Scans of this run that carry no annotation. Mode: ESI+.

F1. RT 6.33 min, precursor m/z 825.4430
- 282.3364, 0.07
- 309.3092, 0.11
- 355.2398, 0.14
- 383.2433, 0.40
- 414.2844, 0.77
- 415.2999, 0.07
- 425.5159, 0.30
- 443.3265, 0.21
- 471.2874, 0.07
- 542.3069, 0.11
- 789.5972, 0.07
- 805.6434, 0.17
- 806.7805, 0.42
- 807.6658, 1.00

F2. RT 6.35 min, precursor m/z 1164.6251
- 818.6733, 0.26
- 832.6871, 0.16
- 846.5214, 0.21
- 860.6603, 0.20
- 895.6517, 0.20
- 896.6627, 0.41
- 910.6681, 0.18
- 912.6731, 0.25
- 926.6150, 1.00
- 1126.7545, 0.14
- 1127.7708, 0.15
- 1144.7708, 0.39
- 1145.7664, 0.24
- 1146.7551, 0.36

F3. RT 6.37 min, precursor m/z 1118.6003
- 743.6228, 0.22
- 858.6172, 0.17
- 876.6334, 0.15
- 894.6260, 1.00
- 903.6698, 0.12
- 1071.6377, 0.11
- 1073.7560, 0.11
- 1082.7867, 0.54
- 1083.7520, 0.32
- 1089.6490, 0.27
- 1098.6975, 0.17
- 1099.6760, 0.21
- 1100.7434, 0.75
- 1101.7421, 0.25

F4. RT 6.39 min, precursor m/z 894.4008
- 580.3972, 0.10
- 590.3729, 0.10
- 660.6191, 0.12
- 661.4897, 0.08
- 679.4409, 0.23
- 725.6527, 0.07
- 743.6074, 0.30
- 795.5950, 0.09
- 858.5792, 1.00
- 859.5964, 0.30
- 865.5377, 0.17
- 874.6644, 0.09
- 876.5149, 0.94
- 877.5820, 0.37

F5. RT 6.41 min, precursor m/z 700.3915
- 461.5017, 0.15
- 479.5621, 0.04
- 593.5037, 0.07
- 609.5870, 0.04
- 611.5398, 0.46
- 612.5613, 0.14
- 629.5582, 0.04
- 652.5878, 0.26
- 653.6287, 0.09
- 664.6425, 0.04
- 670.6497, 0.06
- 680.6343, 0.09
- 682.5630, 1.00
- 683.6207, 0.32

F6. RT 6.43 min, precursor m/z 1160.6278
- 763.6119, 0.13
- 858.5948, 0.17
- 859.6455, 0.13
- 876.6576, 0.15
- 877.6301, 0.13
- 894.6035, 1.00
- 895.6307, 0.38
- 908.6400, 0.32
- 909.6738, 0.13
- 1124.8101, 0.13
- 1125.7672, 0.18
- 1142.7684, 0.41
- 1143.7717, 0.33
- 1144.7751, 0.16

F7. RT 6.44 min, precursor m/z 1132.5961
- 860.6569, 0.14
- 878.6479, 0.18
- 879.6364, 0.10
- 894.5885, 0.11
- 895.6475, 0.40
- 896.6497, 1.00
- 897.6565, 0.23
- 898.6401, 0.21
- 1098.7811, 0.22
- 1099.7572, 0.22
- 1105.7649, 0.11
- 1116.7446, 0.45
- 1117.7516, 0.26
- 1118.7649, 0.11

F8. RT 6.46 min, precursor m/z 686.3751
- 331.2682, 0.08
- 447.5198, 0.15
- 465.4840, 0.05
- 579.5504, 0.07
- 595.5513, 0.07
- 597.5791, 0.44
- 598.5754, 0.14
- 638.5494, 0.27
- 639.6210, 0.09
- 656.6417, 0.05
- 666.5962, 0.11
- 667.6594, 0.22
- 668.6106, 1.00
- 669.6098, 0.36

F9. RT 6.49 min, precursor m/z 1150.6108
- 608.5256, 0.08
- 818.6886, 0.36
- 819.6459, 0.17
- 823.5801, 0.09
- 846.5784, 0.37
- 847.6372, 0.13
- 894.5759, 0.08
- 898.6804, 0.07
- 912.6273, 1.00
- 913.6282, 0.37
- 914.6428, 0.12
- 926.6313, 0.08
- 1132.7858, 0.18
- 1133.7947, 0.09

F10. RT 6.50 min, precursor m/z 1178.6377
- 832.5624, 0.41
- 846.6968, 0.15
- 860.6292, 0.25
- 874.6125, 0.16
- 908.6705, 0.16
- 910.6447, 0.36
- 912.6234, 0.33
- 926.5922, 1.00
- 940.6517, 0.36
- 1142.7242, 0.15
- 1146.7986, 0.19
- 1158.8118, 0.56
- 1159.7772, 0.39
- 1160.7728, 0.43

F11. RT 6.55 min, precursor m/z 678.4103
- 253.1859, 0.13
- 528.4870, 0.11
- 571.5857, 0.11
- 588.6960, 0.19
- 589.5155, 1.00
- 590.5009, 0.08
- 649.5912, 0.08
- 650.5170, 0.13
- 658.6968, 0.20
- 659.5718, 0.32
- 660.5726, 0.57
- 661.5381, 0.29
- 662.4581, 0.08
- 668.2779, 0.13

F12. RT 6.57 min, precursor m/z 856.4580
- 414.2745, 0.11
- 430.4117, 0.09
- 484.3196, 0.08
- 502.4766, 0.37
- 685.4358, 0.61
- 724.4009, 0.55
- 742.5460, 0.13
- 810.7196, 0.09
- 836.7723, 0.41
- 837.6736, 0.67
- 838.6204, 1.00
- 839.6497, 0.15
- 845.9941, 0.11
- 854.8336, 0.14

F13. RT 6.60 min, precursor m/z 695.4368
- 496.4972, 0.20
- 502.4675, 0.17
- 540.4438, 0.16
- 604.7147, 0.16
- 605.5709, 0.32
- 621.6129, 0.20
- 650.5798, 0.31
- 651.5959, 0.21
- 675.7867, 0.51
- 676.7352, 0.98
- 677.6318, 1.00
- 678.6018, 0.86
- 684.9341, 0.26
- 685.8522, 0.27

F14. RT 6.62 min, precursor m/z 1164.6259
- 818.6230, 0.28
- 819.6498, 0.11
- 832.5967, 0.15
- 846.5635, 0.24
- 860.5662, 0.18
- 908.7063, 0.09
- 912.6014, 0.29
- 913.6257, 0.11
- 926.6415, 1.00
- 927.6439, 0.42
- 928.6259, 0.13
- 1146.7435, 0.31
- 1147.8054, 0.22
- 1148.8049, 0.12

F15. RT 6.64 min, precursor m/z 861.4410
- 564.4364, 0.07
- 813.7125, 0.35
- 814.6968, 0.11
- 815.6965, 0.10
- 825.7102, 0.08
- 831.6890, 0.13
- 832.6733, 0.09
- 833.6956, 0.44
- 834.6957, 0.11
- 841.6687, 0.13
- 842.8680, 0.17
- 843.7061, 1.00
- 844.6691, 0.30
- 859.7660, 0.17

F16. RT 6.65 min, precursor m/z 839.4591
- 298.3736, 0.66
- 299.3715, 0.19
- 355.2902, 0.14
- 383.3056, 0.45
- 384.2875, 0.16
- 414.2945, 1.00
- 415.3087, 0.36
- 439.5251, 0.27
- 457.3496, 0.30
- 458.2899, 0.10
- 542.3746, 0.12
- 821.6422, 0.86
- 822.6411, 0.66
- 823.6774, 0.12

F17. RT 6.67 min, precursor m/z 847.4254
- 564.4351, 0.07
- 799.6833, 0.35
- 800.7191, 0.11
- 801.6615, 0.13
- 811.6930, 0.08
- 817.5804, 0.14
- 818.6266, 0.23
- 819.6647, 0.48
- 820.6909, 0.11
- 827.6827, 0.14
- 828.8567, 0.21
- 829.6781, 1.00
- 830.6593, 0.26
- 845.7551, 0.24

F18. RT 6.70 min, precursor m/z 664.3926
- 545.6134, 0.09
- 557.5746, 0.11
- 573.7031, 0.14
- 574.7189, 0.29
- 575.5408, 0.71
- 576.5718, 0.11
- 616.6837, 0.14
- 617.6095, 0.08
- 644.7513, 0.19
- 645.5917, 0.43
- 646.6152, 1.00
- 647.5955, 0.26
- 653.9558, 0.13
- 654.8552, 0.14

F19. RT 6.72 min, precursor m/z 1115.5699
- 717.5343, 0.07
- 858.6154, 0.35
- 859.5897, 0.13
- 861.6727, 0.06
- 875.9738, 0.11
- 876.6331, 0.56
- 877.6272, 0.20
- 899.6727, 0.12
- 963.7886, 0.06
- 1070.7430, 0.08
- 1078.7861, 0.10
- 1096.2415, 0.41
- 1096.8534, 1.00
- 1097.7104, 0.56

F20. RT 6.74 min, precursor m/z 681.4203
- 411.1923, 0.17
- 482.3135, 0.24
- 527.2925, 1.00
- 528.4006, 0.09
- 590.5134, 0.11
- 591.5016, 0.32
- 592.5160, 0.10
- 593.5347, 0.11
- 651.5493, 0.09
- 661.5871, 0.23
- 662.5457, 0.44
- 663.5127, 0.41
- 664.5510, 0.22
- 679.6826, 0.09

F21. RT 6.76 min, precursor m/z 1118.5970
- 743.6620, 0.24
- 858.5687, 0.13
- 876.6394, 0.16
- 877.6241, 0.13
- 894.6202, 1.00
- 895.6326, 0.36
- 1082.7977, 0.42
- 1083.7717, 0.51
- 1084.7611, 0.27
- 1089.7926, 0.20
- 1090.7747, 0.14
- 1100.7726, 0.72
- 1101.7874, 0.66
- 1102.7959, 0.28

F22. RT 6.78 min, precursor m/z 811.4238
- 562.5839, 0.21
- 595.5072, 0.21
- 634.5368, 0.44
- 635.5817, 0.14
- 735.5269, 0.16
- 753.6218, 0.23
- 766.6315, 0.45
- 767.6925, 0.18
- 769.7249, 0.16
- 778.5347, 0.14
- 791.9104, 0.19
- 792.6335, 1.00
- 793.6152, 0.60
- 801.3370, 0.26

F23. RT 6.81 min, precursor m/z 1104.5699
- 631.5175, 0.19
- 714.5822, 0.25
- 789.5510, 0.25
- 858.6041, 0.19
- 865.6161, 0.51
- 888.6047, 0.31
- 894.5992, 1.00
- 903.6425, 0.22
- 1068.7419, 0.36
- 1069.7330, 0.17
- 1075.7340, 0.18
- 1085.6797, 0.66
- 1086.7014, 0.61
- 1087.7147, 0.17

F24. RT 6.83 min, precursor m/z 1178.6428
- 832.6045, 0.35
- 833.6404, 0.13
- 846.6656, 0.14
- 860.5748, 0.31
- 874.5558, 0.15
- 912.6823, 0.26
- 926.6217, 1.00
- 927.6342, 0.39
- 940.6559, 0.38
- 941.6770, 0.15
- 1146.7324, 0.24
- 1147.7211, 0.14
- 1160.7744, 0.39
- 1161.7897, 0.24

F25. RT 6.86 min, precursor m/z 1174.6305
- 511.3997, 0.15
- 777.5997, 0.33
- 778.6250, 0.12
- 890.6299, 0.23
- 891.6263, 0.31
- 892.6321, 0.13
- 908.6473, 1.00
- 909.6541, 0.37
- 936.6162, 0.25
- 937.6412, 0.12
- 1139.7793, 0.14
- 1156.8035, 0.83
- 1157.7803, 0.67
- 1158.8160, 0.28

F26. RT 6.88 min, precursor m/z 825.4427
- 309.3236, 0.11
- 355.2675, 0.11
- 383.3187, 0.35
- 384.2894, 0.18
- 414.2908, 0.68
- 415.2919, 0.34
- 425.4737, 0.37
- 426.5142, 0.13
- 443.3198, 0.32
- 444.3335, 0.11
- 542.3480, 0.09
- 807.6813, 0.91
- 808.6477, 1.00
- 809.6730, 0.16

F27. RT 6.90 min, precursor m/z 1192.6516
- 924.6509, 0.13
- 926.6515, 0.32
- 952.6191, 0.16
- 1128.7898, 0.25
- 1129.8788, 0.15
- 1146.8571, 0.17
- 1154.7306, 0.13
- 1155.7021, 0.15
- 1160.9003, 0.22
- 1161.7660, 0.13
- 1162.7882, 0.14
- 1172.7616, 1.00
- 1173.7966, 0.67
- 1174.7922, 0.24

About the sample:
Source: Streptomyces sp. DSM5940
MS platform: LTQ FT
Preparation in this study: n-butanol extracts of culture analysed by data-dependent FT-MS1 / ion trap MS2 on an LTQ FT.
Extract: n-butanol extract
Method: data-dependent acquisition, FT MS1 and ion trap MS2
Study: Streptomyces sp. DSM5940
Keywords: proteomics
MassIVE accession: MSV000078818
